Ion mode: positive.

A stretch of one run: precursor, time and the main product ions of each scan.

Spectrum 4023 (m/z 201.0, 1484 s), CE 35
|MZ|int (%)|
|:---|:---|
|155.0|100|
|160.0|7|
|183.0|6|
|185.9|18|

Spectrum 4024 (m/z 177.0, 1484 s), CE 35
|MZ|int (%)|
|:---|:---|
|121.1|4|
|135.0|100|
|149.0|18|
|159.1|13|

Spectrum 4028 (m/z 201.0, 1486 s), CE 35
|MZ|int (%)|
|:---|:---|
|155.0|100|
|160.0|8|
|183.0|5|
|186.0|14|

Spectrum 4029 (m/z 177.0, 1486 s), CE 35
|MZ|int (%)|
|:---|:---|
|134.9|100|
|149.1|16|
|159.1|12|

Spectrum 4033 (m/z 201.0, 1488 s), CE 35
|MZ|int (%)|
|:---|:---|
|155.0|100|
|160.0|7|
|183.0|6|
|185.9|18|

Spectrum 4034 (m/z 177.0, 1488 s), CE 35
|MZ|int (%)|
|:---|:---|
|134.9|100|
|149.1|19|
|159.1|11|

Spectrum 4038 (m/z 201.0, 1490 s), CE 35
|MZ|int (%)|
|:---|:---|
|155.0|100|
|159.9|7|
|183.0|6|
|185.9|17|

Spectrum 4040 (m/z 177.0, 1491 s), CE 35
|MZ|int (%)|
|:---|:---|
|135.0|100|
|149.0|17|
|159.0|13|

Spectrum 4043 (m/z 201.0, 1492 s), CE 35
|MZ|int (%)|
|:---|:---|
|155.0|100|
|160.0|6|
|183.0|6|
|185.9|16|

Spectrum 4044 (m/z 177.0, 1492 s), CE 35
|MZ|int (%)|
|:---|:---|
|135.0|100|
|149.1|16|
|159.1|11|

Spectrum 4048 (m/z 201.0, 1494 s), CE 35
|MZ|int (%)|
|:---|:---|
|155.0|100|
|160.0|7|
|183.0|6|
|185.8|19|

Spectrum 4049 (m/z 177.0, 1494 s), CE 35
|MZ|int (%)|
|:---|:---|
|134.9|100|
|149.0|18|
|159.2|12|

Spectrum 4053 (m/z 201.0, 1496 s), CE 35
|MZ|int (%)|
|:---|:---|
|154.9|100|
|159.9|6|
|183.0|6|
|185.8|18|

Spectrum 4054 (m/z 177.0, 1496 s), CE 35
|MZ|int (%)|
|:---|:---|
|134.9|100|
|149.0|14|
|159.1|12|

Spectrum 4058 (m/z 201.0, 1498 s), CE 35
|MZ|int (%)|
|:---|:---|
|155.0|100|
|160.0|7|
|183.1|5|
|185.8|18|

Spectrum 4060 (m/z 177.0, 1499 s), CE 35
|MZ|int (%)|
|:---|:---|
|134.9|100|
|149.0|17|
|159.1|11|

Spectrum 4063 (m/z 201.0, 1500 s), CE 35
|MZ|int (%)|
|:---|:---|
|155.0|100|
|159.9|7|
|183.0|6|
|185.9|16|

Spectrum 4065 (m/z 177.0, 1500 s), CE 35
|MZ|int (%)|
|:---|:---|
|134.9|100|
|149.0|18|
|159.1|12|
